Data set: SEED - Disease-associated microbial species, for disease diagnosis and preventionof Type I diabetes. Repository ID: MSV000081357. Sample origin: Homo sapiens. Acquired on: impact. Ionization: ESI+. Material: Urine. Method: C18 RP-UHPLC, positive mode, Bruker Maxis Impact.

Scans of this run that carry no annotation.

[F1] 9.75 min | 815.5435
• 117.089 = 0.007
• 447.283 = 0.006
• 505.325 = 0.009
• 563.364 = 0.008
• 621.403 = 0.008
• 679.446 = 0.007
• 812.171 = 0.008
• 812.502 = 0.010
• 812.836 = 0.008
• 815.544 = 1.000

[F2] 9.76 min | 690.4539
• 321.235 = 0.057
• 625.404 = 0.048
• 668.093 = 0.067
• 668.424 = 0.063
• 668.755 = 0.041
• 687.428 = 0.044
• 688.105 = 0.086
• 688.440 = 0.099
• 688.775 = 0.050
• 690.456 = 1.000

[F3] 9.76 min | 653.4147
• 337.096 = 1.000
• 338.101 = 0.198
• 629.404 = 0.045
• 629.743 = 0.039
• 649.908 = 0.043
• 650.157 = 0.097
• 650.410 = 0.082
• 650.662 = 0.048
• 651.493 = 0.030
• 653.414 = 0.394

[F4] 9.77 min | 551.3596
• 142.935 = 0.367
• 265.134 = 0.025
• 548.391 = 0.034
• 548.463 = 0.039
• 548.509 = 0.024
• 548.543 = 0.040
• 549.400 = 0.044
• 549.455 = 0.023
• 549.519 = 0.027
• 551.360 = 1.000

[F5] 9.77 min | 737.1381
• 454.282 = 0.108
• 733.450 = 0.079
• 733.778 = 0.119
• 734.116 = 0.101
• 734.458 = 0.105
• 734.508 = 0.155
• 734.812 = 0.122
• 735.149 = 0.138
• 735.486 = 0.273
• 737.141 = 1.000

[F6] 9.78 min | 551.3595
• 142.936 = 0.232
• 170.152 = 0.014
• 265.133 = 0.014
• 548.453 = 0.016
• 548.504 = 0.016
• 548.551 = 0.020
• 549.407 = 0.027
• 549.451 = 0.018
• 549.492 = 0.021
• 551.362 = 1.000

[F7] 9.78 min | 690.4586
• 321.235 = 0.065
• 619.418 = 0.025
• 625.401 = 0.032
• 668.095 = 0.026
• 687.440 = 0.083
• 687.773 = 0.057
• 688.106 = 0.058
• 688.447 = 0.058
• 688.781 = 0.043
• 690.460 = 1.000

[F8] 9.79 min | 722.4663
• 389.244 = 0.069
• 409.258 = 0.111
• 447.283 = 0.074
• 467.301 = 0.078
• 496.322 = 0.077
• 719.106 = 0.071
• 719.443 = 0.142
• 719.782 = 0.070
• 720.466 = 0.083
• 722.467 = 1.000

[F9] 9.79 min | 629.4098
• 226.949 = 0.060
• 308.287 = 0.032
• 321.321 = 0.052
• 609.395 = 0.069
• 609.723 = 0.042
• 626.413 = 0.113
• 627.401 = 0.057
• 627.466 = 0.178
• 627.895 = 0.371
• 629.409 = 1.000

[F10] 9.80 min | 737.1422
• 716.789 = 0.106
• 733.452 = 0.131
• 733.784 = 0.266
• 734.117 = 0.170
• 734.463 = 0.146
• 734.515 = 0.120
• 734.809 = 0.137
• 735.150 = 0.170
• 735.490 = 0.390
• 737.141 = 1.000

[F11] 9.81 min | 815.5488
• 117.089 = 0.006
• 447.283 = 0.007
• 505.327 = 0.006
• 563.366 = 0.007
• 621.407 = 0.006
• 679.447 = 0.005
• 815.549 = 1.000

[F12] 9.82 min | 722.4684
• 438.280 = 0.089
• 467.300 = 0.077
• 496.319 = 0.071
• 718.777 = 0.062
• 719.108 = 0.167
• 719.448 = 0.181
• 719.507 = 0.234
• 719.775 = 0.064
• 720.508 = 0.194
• 722.469 = 1.000

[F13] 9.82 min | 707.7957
• 117.089 = 0.050
• 365.130 = 0.284
• 366.133 = 0.049
• 687.446 = 0.062
• 687.781 = 0.042
• 704.093 = 0.040
• 704.435 = 0.133
• 704.766 = 0.091
• 705.461 = 0.079
• 707.795 = 1.000

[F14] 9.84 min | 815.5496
• 389.243 = 0.007
• 447.287 = 0.006
• 505.326 = 0.006
• 563.369 = 0.007
• 621.406 = 0.006
• 815.549 = 1.000

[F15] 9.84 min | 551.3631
• 142.936 = 0.147
• 144.934 = 0.015
• 337.101 = 0.009
• 548.435 = 0.011
• 548.510 = 0.019
• 548.544 = 0.016
• 549.364 = 0.010
• 549.399 = 0.012
• 549.443 = 0.011
• 551.362 = 1.000

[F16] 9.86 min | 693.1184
• 321.234 = 0.095
• 357.272 = 0.064
• 625.408 = 0.116
• 673.098 = 0.079
• 689.759 = 0.080
• 690.094 = 0.082
• 690.458 = 0.191
• 690.964 = 0.151
• 691.471 = 0.136
• 693.118 = 1.000

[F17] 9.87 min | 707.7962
• 365.130 = 0.362
• 687.440 = 0.131
• 687.773 = 0.106
• 704.097 = 0.076
• 704.434 = 0.190
• 704.769 = 0.152
• 705.104 = 0.078
• 705.433 = 0.083
• 705.476 = 0.070
• 707.794 = 1.000

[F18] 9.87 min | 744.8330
• 725.489 = 0.247
• 725.820 = 0.249
• 726.155 = 0.211
• 741.133 = 0.193
• 741.476 = 0.307
• 741.569 = 0.085
• 741.805 = 0.150
• 741.996 = 0.151
• 742.489 = 0.102
• 744.835 = 1.000

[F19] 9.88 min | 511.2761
• 142.936 = 1.000
• 144.931 = 0.050
• 508.395 = 0.035
• 508.441 = 0.099
• 508.574 = 0.141
• 509.253 = 0.077
• 509.412 = 0.073
• 509.524 = 0.035
• 509.581 = 0.065

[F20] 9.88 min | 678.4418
• 265.250 = 0.094
• 337.099 = 0.491
• 339.263 = 0.101
• 357.272 = 0.870
• 358.276 = 0.264
• 365.130 = 1.000
• 366.134 = 0.187
• 675.428 = 0.186
• 675.932 = 0.098
• 678.443 = 0.879

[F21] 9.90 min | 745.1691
• 725.490 = 0.148
• 725.823 = 0.156
• 726.158 = 0.091
• 726.492 = 0.049
• 741.488 = 0.158
• 741.813 = 0.117
• 741.999 = 0.083
• 742.150 = 0.089
• 742.493 = 0.074
• 745.169 = 1.000

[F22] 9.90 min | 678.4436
• 337.099 = 0.432
• 357.272 = 0.378
• 358.276 = 0.106
• 365.130 = 0.855
• 366.134 = 0.209
• 675.085 = 0.098
• 675.423 = 0.223
• 675.681 = 0.117
• 675.929 = 0.147
• 678.444 = 1.000

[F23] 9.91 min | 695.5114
• 321.234 = 0.266
• 625.406 = 0.076
• 672.764 = 0.077
• 673.098 = 0.092
• 673.436 = 0.058
• 692.786 = 0.688
• 693.119 = 1.000
• 693.453 = 0.602
• 693.786 = 0.246
• 695.513 = 0.872

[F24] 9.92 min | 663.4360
• 639.415 = 0.023
• 643.418 = 0.050
• 643.749 = 0.045
• 644.088 = 0.023
• 660.442 = 0.047
• 660.933 = 0.023
• 661.451 = 0.138
• 661.772 = 0.025
• 661.887 = 0.023
• 663.438 = 1.000

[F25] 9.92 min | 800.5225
• 447.279 = 0.017
• 737.486 = 0.016
• 780.841 = 0.016
• 781.167 = 0.015
• 796.827 = 0.063
• 797.154 = 0.077
• 797.491 = 0.085
• 797.827 = 0.047
• 798.157 = 0.020
• 800.525 = 1.000

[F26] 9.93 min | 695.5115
• 321.235 = 0.220
• 625.404 = 0.086
• 672.764 = 0.102
• 673.102 = 0.108
• 673.435 = 0.054
• 692.785 = 0.503
• 693.120 = 0.542
• 693.453 = 0.383
• 693.787 = 0.198
• 695.511 = 1.000

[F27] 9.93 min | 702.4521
• 226.949 = 0.139
• 264.264 = 0.110
• 365.130 = 0.130
• 678.105 = 0.242
• 678.443 = 0.262
• 678.772 = 0.130
• 686.435 = 0.057
• 699.464 = 0.101
• 699.528 = 0.063
• 702.451 = 1.000

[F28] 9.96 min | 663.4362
• 643.419 = 0.050
• 643.746 = 0.075
• 644.085 = 0.038
• 660.075 = 0.034
• 660.415 = 0.054
• 660.916 = 0.038
• 661.076 = 0.035
• 661.448 = 0.087
• 661.894 = 0.028
• 663.438 = 1.000

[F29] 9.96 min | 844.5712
• 117.089 = 0.007
• 175.131 = 0.005
• 186.122 = 0.006
• 389.246 = 0.006
• 447.285 = 0.005
• 563.366 = 0.005
• 621.413 = 0.005
• 815.550 = 0.012
• 816.055 = 0.006
• 844.572 = 1.000

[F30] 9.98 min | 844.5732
• 117.089 = 0.007
• 447.285 = 0.005
• 505.329 = 0.007
• 563.369 = 0.006
• 621.406 = 0.008
• 679.447 = 0.006
• 844.572 = 1.000
